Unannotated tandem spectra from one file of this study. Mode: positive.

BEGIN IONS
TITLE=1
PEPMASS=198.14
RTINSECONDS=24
154.03 100
179.91 92
180.94 50
162.94 19
169.10 17
137.91 12
178.97 8
155.07 5
153.02 4
69.92 3
71.92 3
152.05 3
105.02 2
182.10 2
END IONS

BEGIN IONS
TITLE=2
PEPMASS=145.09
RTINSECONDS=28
127.95 100
97.97 42
128.97 23
103.99 22
86.90 14
125.95 12
102.00 11
96.98 10
84.03 9
117.99 8
85.98 7
59.86 5
116.96 5
133.32 4
126.99 3
114.91 2
END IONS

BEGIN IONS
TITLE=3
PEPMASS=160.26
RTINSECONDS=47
114.84 100
112.86 55
113.87 37
131.96 21
74.98 14
100.97 9
117.04 6
132.91 6
98.87 6
141.99 6
116.03 6
59.95 6
99.94 5
140.86 5
142.95 4
118.07 4
112.04 2
72.85 2
END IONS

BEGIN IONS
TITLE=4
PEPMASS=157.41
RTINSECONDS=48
111.97 100
73.97 20
112.84 11
96.88 9
129.84 6
70.88 4
END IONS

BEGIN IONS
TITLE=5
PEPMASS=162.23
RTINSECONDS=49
59.91 100
102.97 88
132.95 68
143.02 65
143.93 56
89.91 53
101.99 41
129.98 30
114.96 22
126.04 14
83.98 13
145.08 7
135.00 7
95.01 4
134.09 4
118.00 3
76.01 3
120.04 2
END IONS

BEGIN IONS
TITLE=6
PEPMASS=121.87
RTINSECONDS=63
104.91 100
102.97 76
80.91 42
74.91 41
103.98 37
113.44 31
92.93 27
73.91 25
109.67 19
93.99 16
96.95 7
102.00 4
101.36 3
END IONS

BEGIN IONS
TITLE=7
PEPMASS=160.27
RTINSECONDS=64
114.86 100
112.91 93
113.89 47
131.94 34
132.91 30
142.91 21
89.86 17
100.89 15
141.93 14
116.00 12
74.98 11
59.93 9
130.00 9
117.03 8
99.86 8
144.01 8
140.93 8
151.48 7
END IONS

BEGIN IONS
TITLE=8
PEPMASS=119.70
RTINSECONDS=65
72.87 100
58.82 58
101.90 43
59.83 30
73.83 29
71.99 26
57.86 18
92.93 9
102.96 3
END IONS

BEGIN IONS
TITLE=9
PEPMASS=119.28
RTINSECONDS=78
58.84 100
57.82 77
71.84 27
72.85 20
59.90 6
103.00 2
END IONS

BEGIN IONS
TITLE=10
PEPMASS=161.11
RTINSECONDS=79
142.90 100
132.88 76
89.83 70
114.85 32
143.90 24
131.95 23
113.91 18
129.95 16
100.85 14
59.93 11
115.94 8
84.02 7
142.01 6
118.05 6
145.07 3
97.94 3
151.51 3
129.05 3
END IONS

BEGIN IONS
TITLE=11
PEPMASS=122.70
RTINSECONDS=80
113.35 100
104.90 34
80.98 27
104.00 18
95.00 17
122.34 17
81.96 6
70.04 5
113.95 5
END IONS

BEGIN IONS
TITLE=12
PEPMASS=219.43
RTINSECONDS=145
200.03 100
201.02 96
118.98 56
117.84 37
175.99 31
116.99 22
202.94 22
177.11 20
74.06 19
156.37 12
130.97 11
72.02 11
129.17 10
101.99 10
83.89 9
192.12 9
154.95 8
88.06 7
END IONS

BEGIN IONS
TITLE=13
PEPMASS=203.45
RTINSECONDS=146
184.99 100
142.92 47
99.93 25
124.94 17
185.96 12
112.97 11
125.94 10
157.91 10
175.13 5
166.98 4
114.07 4
115.96 3
161.17 3
98.07 3
184.03 3
87.93 2
144.04 2
174.06 2
END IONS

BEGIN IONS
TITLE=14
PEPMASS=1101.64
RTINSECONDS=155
1068.98 100
1051.05 82
738.34 60
1050.39 52
754.32 48
1078.38 26
1068.28 22
1082.53 22
1052.44 21
1084.59 15
1041.73 15
1042.58 14
1030.50 13
892.50 11
740.49 11
1077.14 10
756.31 9
1085.77 9
END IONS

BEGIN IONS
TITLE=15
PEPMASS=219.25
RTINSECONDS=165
200.96 100
200.10 60
118.93 31
182.00 30
118.13 18
175.07 16
176.09 15
136.00 10
202.01 10
158.13 10
159.93 9
102.19 8
159.09 7
124.10 6
188.28 6
161.96 4
178.22 4
149.22 3
END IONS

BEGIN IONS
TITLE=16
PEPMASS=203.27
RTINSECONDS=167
184.99 100
142.94 42
99.86 24
124.96 18
113.06 14
158.15 13
160.10 12
115.95 10
185.92 10
101.10 10
156.98 7
184.10 6
126.08 5
187.14 3
END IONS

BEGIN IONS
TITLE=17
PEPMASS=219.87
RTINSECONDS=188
117.03 100
176.12 88
201.09 83
132.84 76
201.97 74
119.08 73
117.99 73
159.98 34
161.03 26
102.14 21
190.05 19
146.08 17
159.00 16
148.83 14
129.00 10
73.91 9
189.22 8
118.50 6
END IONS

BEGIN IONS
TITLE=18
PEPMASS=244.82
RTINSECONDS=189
227.06 100
181.10 44
226.17 38
155.97 32
217.03 25
228.16 22
118.06 15
146.99 14
185.07 13
200.15 13
120.04 9
112.07 7
129.11 6
203.12 6
214.13 4
215.14 3
114.92 3
199.09 2
END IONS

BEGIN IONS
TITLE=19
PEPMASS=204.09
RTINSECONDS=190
184.98 100
142.90 57
100.00 20
112.93 16
125.06 15
185.94 13
158.11 8
126.04 7
114.08 6
144.02 5
115.94 4
167.17 3
175.08 3
88.10 2
85.96 2
159.92 2
171.95 2
END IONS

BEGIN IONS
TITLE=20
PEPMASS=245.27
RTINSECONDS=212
227.03 100
181.10 62
217.06 48
226.08 42
228.10 35
155.95 33
185.07 20
129.04 19
200.06 18
120.01 17
146.98 13
118.11 10
218.04 8
229.08 8
214.05 5
99.94 4
183.15 4
210.24 4
END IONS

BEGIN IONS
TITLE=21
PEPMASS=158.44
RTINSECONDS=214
113.88 100
112.92 38
111.92 18
73.96 11
98.81 6
74.95 4
114.86 4
131.80 4
END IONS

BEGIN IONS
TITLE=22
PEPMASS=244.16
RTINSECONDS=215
226.07 100
227.06 57
225.09 38
217.10 15
155.87 11
185.12 10
147.08 10
129.06 8
183.95 7
200.10 6
112.01 6
122.99 6
209.05 6
118.09 5
121.09 5
195.09 5
228.03 5
120.06 5
END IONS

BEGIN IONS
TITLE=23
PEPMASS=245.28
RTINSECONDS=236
227.04 100
181.00 66
228.18 31
225.99 27
217.10 26
155.92 26
120.06 18
146.97 15
129.10 12
229.20 10
185.04 10
184.13 9
214.18 8
132.09 7
199.96 7
112.01 5
118.12 4
176.09 4
END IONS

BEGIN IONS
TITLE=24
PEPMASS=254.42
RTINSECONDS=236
237.16 100
195.17 99
194.30 98
238.06 7
196.06 6
212.11 5
220.08 5
193.76 2
END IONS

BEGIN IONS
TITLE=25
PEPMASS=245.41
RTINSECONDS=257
227.02 100
181.00 77
217.05 51
228.00 49
226.15 49
156.00 39
119.92 27
185.09 25
129.11 21
200.11 18
147.04 17
176.00 14
229.12 13
186.03 10
218.17 9
184.09 9
118.02 9
214.05 9
END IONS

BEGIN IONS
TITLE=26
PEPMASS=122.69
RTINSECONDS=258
105.00 100
80.96 61
113.37 26
104.00 13
105.86 9
94.96 7
114.51 7
81.96 7
94.00 4
122.45 4
END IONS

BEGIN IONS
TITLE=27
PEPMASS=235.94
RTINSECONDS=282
165.92 100
207.04 59
162.01 54
109.99 44
189.98 18
217.01 18
118.01 15
137.91 12
166.92 9
218.02 7
69.88 7
163.07 6
208.09 6
191.03 5
110.99 3
END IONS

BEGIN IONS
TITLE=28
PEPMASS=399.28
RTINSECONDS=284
250.14 100
298.10 49
382.16 39
380.22 37
381.22 29
285.11 6
299.10 6
269.99 5
383.22 4
251.09 4
206.95 4
283.18 3
187.10 3
195.05 3
245.91 3
267.13 3
268.19 3
301.13 3
END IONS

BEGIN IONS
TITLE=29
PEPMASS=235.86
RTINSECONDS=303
166.09 100
109.96 57
207.03 57
162.04 53
189.97 18
217.05 17
138.00 12
118.01 12
166.96 7
208.02 7
69.94 7
218.06 7
163.04 6
191.09 5
165.59 4
111.10 3
END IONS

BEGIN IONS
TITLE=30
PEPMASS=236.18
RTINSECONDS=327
166.11 100
207.03 44
162.07 41
109.99 34
189.97 15
217.00 13
137.97 9
118.03 7
166.99 7
207.99 6
217.95 6
69.91 5
163.00 5
191.02 4
165.60 4
END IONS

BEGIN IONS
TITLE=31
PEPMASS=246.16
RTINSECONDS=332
180.95 100
228.04 80
217.00 64
229.12 50
227.07 42
155.93 34
120.01 31
129.06 21
175.99 17
219.18 16
218.12 13
118.05 13
182.12 12
185.18 10
200.86 8
174.93 7
200.04 7
83.91 6
END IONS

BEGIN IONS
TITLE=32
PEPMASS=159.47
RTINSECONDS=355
112.92 100
114.86 90
100.88 53
131.95 51
114.00 29
142.93 21
115.97 19
141.02 14
60.01 12
142.06 11
117.00 11
118.01 11
128.10 10
75.01 10
100.01 8
112.01 7
69.87 6
94.86 5
END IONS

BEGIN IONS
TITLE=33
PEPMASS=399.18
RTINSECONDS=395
249.99 100
380.14 51
298.08 47
381.15 46
382.05 46
282.98 11
301.14 9
383.01 8
270.23 7
195.08 7
354.25 6
203.06 5
229.96 5
187.04 4
303.26 4
252.19 4
207.01 3
286.29 3
END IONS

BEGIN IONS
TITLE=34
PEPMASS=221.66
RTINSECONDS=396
202.93 100
103.99 64
204.16 41
162.89 27
175.05 21
193.23 18
118.04 15
205.09 14
165.35 13
135.98 13
213.68 10
178.03 8
176.07 8
151.01 7
133.95 6
135.16 6
129.23 5
194.02 4
END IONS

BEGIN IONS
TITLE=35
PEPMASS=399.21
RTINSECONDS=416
250.02 100
298.05 51
380.17 24
381.19 21
382.12 14
219.04 7
203.05 6
283.10 6
267.10 5
301.22 4
186.93 4
264.05 4
284.06 4
286.25 3
252.18 3
354.25 3
140.00 3
253.04 2
END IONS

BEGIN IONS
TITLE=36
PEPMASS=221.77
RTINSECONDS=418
203.00 100
104.02 35
204.16 32
163.04 24
175.03 22
205.17 14
176.07 12
179.10 11
189.02 8
177.12 7
178.18 6
118.04 6
150.11 5
136.02 4
151.28 3
198.95 3
148.77 3
134.00 3
END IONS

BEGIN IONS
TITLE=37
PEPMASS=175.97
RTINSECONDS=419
157.10 100
158.12 73
60.03 52
115.94 26
130.01 19
158.99 5
114.05 2
143.02 2
END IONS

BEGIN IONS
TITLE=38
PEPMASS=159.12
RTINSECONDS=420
111.92 100
114.93 48
115.90 46
140.93 30
69.85 28
112.91 20
139.99 6
130.08 4
96.99 3
END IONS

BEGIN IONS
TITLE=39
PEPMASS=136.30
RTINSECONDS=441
119.05 100
132.89 55
123.93 55
106.97 34
124.56 26
108.10 21
103.04 19
115.05 11
120.00 5
END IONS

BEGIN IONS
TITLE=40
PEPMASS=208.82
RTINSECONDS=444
180.98 100
191.98 56
166.04 27
124.92 25
189.88 19
83.96 15
163.96 14
191.06 13
152.89 11
135.99 7
109.93 4
164.99 3
137.96 3
140.04 3
69.99 2
123.09 2
162.97 2
END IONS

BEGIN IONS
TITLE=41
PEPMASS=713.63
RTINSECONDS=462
669.35 100
695.38 96
595.34 92
395.33 90
319.19 79
694.37 76
513.35 69
668.35 59
696.49 48
497.21 42
401.23 42
671.43 40
670.43 38
594.28 38
597.39 30
596.38 27
509.33 27
514.44 22
END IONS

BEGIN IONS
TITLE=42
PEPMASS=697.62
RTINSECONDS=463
652.23 100
360.27 71
551.49 63
653.25 49
680.34 48
550.45 36
679.32 35
678.22 25
655.36 21
549.35 18
552.56 16
509.24 12
654.39 11
681.40 11
651.16 11
531.23 10
637.36 9
579.49 8
END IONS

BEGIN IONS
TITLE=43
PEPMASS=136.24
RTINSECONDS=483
106.99 100
118.96 62
132.94 43
123.82 36
103.04 29
90.95 10
124.36 5
95.00 4
END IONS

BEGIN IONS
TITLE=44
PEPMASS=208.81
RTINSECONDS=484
181.00 100
192.00 39
124.92 34
83.98 20
166.05 20
189.94 19
152.93 15
164.04 12
191.00 10
135.92 7
69.99 5
140.01 3
138.04 3
109.95 3
163.02 2
END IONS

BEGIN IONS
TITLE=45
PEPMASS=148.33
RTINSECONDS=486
129.95 100
130.93 20
129.01 11
101.90 3
END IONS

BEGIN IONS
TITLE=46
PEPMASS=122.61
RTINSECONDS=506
105.01 100
81.04 41
106.04 15
94.99 14
104.00 10
82.09 3
END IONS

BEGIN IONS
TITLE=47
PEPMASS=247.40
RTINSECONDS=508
117.94 100
229.01 89
230.09 78
228.04 69
129.03 42
231.10 35
176.06 35
219.08 33
202.14 21
204.22 20
147.04 20
150.06 19
182.05 18
175.01 18
218.05 17
133.02 16
121.02 15
201.16 12
END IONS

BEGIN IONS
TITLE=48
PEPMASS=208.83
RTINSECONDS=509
180.96 100
192.00 59
124.92 28
166.04 26
83.89 17
163.96 16
191.00 14
190.05 14
152.85 13
136.10 10
69.98 4
140.15 3
109.92 3
165.08 3
138.05 3
180.07 3
111.98 3
END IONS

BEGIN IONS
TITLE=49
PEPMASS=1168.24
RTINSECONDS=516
1050.38 100
1051.49 36
1024.41 22
1052.51 16
1131.44 15
1025.51 12
1150.47 8
1132.55 8
1151.46 4
1149.63 3
1012.41 3
END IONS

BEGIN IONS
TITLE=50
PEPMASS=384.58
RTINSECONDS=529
202.96 100
203.97 49
366.13 16
139.98 16
268.09 10
365.24 8
367.20 8
229.18 7
269.11 6
286.20 3
229.96 3
267.16 2
339.25 2
324.17 2
340.12 2
270.16 2
END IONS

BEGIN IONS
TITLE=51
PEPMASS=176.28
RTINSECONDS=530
156.99 100
157.98 80
59.84 50
115.89 37
129.92 28
159.00 22
END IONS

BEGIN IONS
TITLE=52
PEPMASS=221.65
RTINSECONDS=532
203.08 100
103.97 78
204.06 68
117.84 23
162.95 21
176.08 20
205.05 15
179.01 14
149.00 13
178.04 12
175.05 12
135.96 11
177.14 7
193.21 7
189.08 6
194.11 5
158.01 5
162.01 5
END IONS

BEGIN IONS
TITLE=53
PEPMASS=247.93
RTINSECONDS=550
230.05 100
229.13 72
117.92 72
231.11 53
219.11 42
133.02 32
203.09 20
150.11 18
175.09 17
202.09 15
220.17 15
204.11 14
147.06 13
116.00 13
121.04 13
129.04 11
192.13 10
119.05 10
END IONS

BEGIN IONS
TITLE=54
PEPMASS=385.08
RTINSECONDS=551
203.98 100
202.97 88
139.98 12
366.08 7
367.13 6
270.13 3
368.12 3
205.01 3
END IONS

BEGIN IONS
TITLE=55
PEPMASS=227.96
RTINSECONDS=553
210.02 100
211.06 54
209.04 12
95.87 8
169.10 7
181.92 3
83.90 3
168.03 3
END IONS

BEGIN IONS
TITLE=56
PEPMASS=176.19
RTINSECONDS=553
157.10 100
157.98 60
59.94 42
115.97 25
129.98 19
158.95 6
142.97 2
END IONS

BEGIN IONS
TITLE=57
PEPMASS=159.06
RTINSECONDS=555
111.92 100
115.93 47
114.91 37
140.94 29
112.94 24
69.87 19
139.98 4
130.02 4
97.00 3
117.03 2
END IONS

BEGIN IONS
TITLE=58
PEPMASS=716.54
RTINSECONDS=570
319.23 100
597.31 95
397.27 84
515.40 68
401.21 56
598.35 22
398.28 18
516.37 15
320.24 14
402.22 13
697.34 6
698.34 5
519.38 4
699.37 4
599.41 3
596.33 3
284.32 3
671.38 3
END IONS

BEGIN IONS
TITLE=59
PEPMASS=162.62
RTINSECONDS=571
59.87 100
102.86 85
143.98 27
101.89 23
111.92 13
130.03 9
145.10 9
135.02 8
126.00 4
119.03 3
121.06 3
146.08 3
103.97 3
133.01 2
117.98 2
119.95 2
END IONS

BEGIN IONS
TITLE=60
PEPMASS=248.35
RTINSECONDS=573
230.02 100
229.05 87
231.00 81
117.90 70
219.11 65
133.08 37
203.03 36
204.07 32
150.10 27
220.13 25
221.13 24
189.03 24
232.10 22
181.10 22
202.08 20
136.05 17
135.01 16
206.08 15
END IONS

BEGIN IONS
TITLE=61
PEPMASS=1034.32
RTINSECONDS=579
897.43 100
738.44 48
851.43 36
898.29 33
1016.60 28
977.46 18
766.39 15
973.78 11
972.68 10
1017.31 9
878.96 8
551.41 8
967.91 6
1005.64 5
932.82 5
476.18 5
952.91 4
795.55 4
END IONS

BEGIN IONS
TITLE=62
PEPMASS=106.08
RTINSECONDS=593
59.96 100
87.90 57
60.93 33
86.94 25
94.31 3
END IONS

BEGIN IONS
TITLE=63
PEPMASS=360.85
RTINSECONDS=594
244.98 100
216.99 23
246.03 18
343.18 8
213.87 7
325.05 6
213.18 5
115.91 5
342.13 4
118.03 4
229.00 3
END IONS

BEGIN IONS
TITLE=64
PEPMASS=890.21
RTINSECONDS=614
871.49 100
872.18 53
845.37 33
858.45 27
870.65 26
872.71 21
770.43 20
774.37 16
853.09 15
873.23 14
844.59 10
695.32 9
825.50 9
772.50 9
769.33 8
860.36 5
436.27 5
846.09 4
END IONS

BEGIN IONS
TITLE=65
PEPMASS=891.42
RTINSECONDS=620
872.48 100
873.59 78
734.55 26
829.90 24
874.40 24
846.36 18
802.77 14
822.50 13
847.32 12
782.05 12
834.05 11
661.23 10
808.27 7
802.00 6
777.73 6
775.36 6
766.91 6
859.09 6
END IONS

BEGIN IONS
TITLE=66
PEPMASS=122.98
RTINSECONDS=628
104.90 100
80.98 32
95.06 32
106.02 31
113.38 26
96.04 8
93.95 6
104.04 5
110.55 2
112.82 2
END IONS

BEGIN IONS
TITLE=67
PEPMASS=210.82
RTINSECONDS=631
192.05 100
109.93 75
182.07 11
193.08 9
183.17 6
149.98 6
164.16 5
98.01 5
124.11 4
140.11 4
138.10 4
166.12 3
94.88 2
146.04 2
122.04 2
126.08 2
END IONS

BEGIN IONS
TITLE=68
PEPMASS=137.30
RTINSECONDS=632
119.02 100
80.94 65
91.03 23
110.07 17
125.14 16
134.10 13
119.98 13
107.88 13
95.09 11
64.91 10
116.27 8
118.01 7
108.96 6
56.97 6
127.50 5
105.51 5
94.22 5
END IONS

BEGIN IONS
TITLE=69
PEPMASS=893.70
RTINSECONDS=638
874.39 100
875.39 90
876.33 42
872.05 14
866.69 12
803.41 10
772.42 9
842.95 9
865.31 9
746.04 9
773.41 8
667.22 8
861.68 7
690.36 5
794.36 4
722.64 4
834.64 4
870.82 4
END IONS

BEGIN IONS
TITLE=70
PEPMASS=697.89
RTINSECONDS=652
551.52 100
550.54 39
552.47 29
680.47 12
360.38 10
679.50 8
549.57 7
681.47 3
END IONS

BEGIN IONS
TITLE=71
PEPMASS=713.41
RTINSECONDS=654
565.45 100
566.59 35
694.51 32
695.41 9
564.21 6
567.63 6
502.13 4
357.04 4
564.72 4
696.53 4
546.39 4
432.45 4
327.24 3
449.75 3
313.32 3
455.01 3
488.17 3
685.42 3
END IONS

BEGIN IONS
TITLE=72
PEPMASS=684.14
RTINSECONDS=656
537.47 100
538.46 31
536.55 13
666.48 13
667.54 4
665.34 4
299.33 3
535.49 2
END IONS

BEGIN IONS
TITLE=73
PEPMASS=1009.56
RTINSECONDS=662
975.05 100
982.05 64
992.49 58
508.00 22
930.18 20
END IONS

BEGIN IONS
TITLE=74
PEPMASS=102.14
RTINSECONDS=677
73.88 100
82.92 42
83.92 16
69.95 4
84.95 4
END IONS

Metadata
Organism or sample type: Streptomyces coelicolor
Acquired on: LTQ FT
Study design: Streptomyces coelicolor colonies on agar were analysed by nanoDESI-MS to test the effect of an actinobacterial signaling metabolite (HYM) compared with untreated controls. Colonies were sampled over several days in polar and non-polar modes.
Preparation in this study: nanoDESI-MS directly from colonies on agar; polar and non-polar extraction solvents; LTQ FT instrument.
Sample: material: colony on agar; method: nanoDESI-MS non-polar; treatment: HYM signaling metabolite; time: day 2
Title: Streptomyces coelicolor vs. bacterial signaling molecules
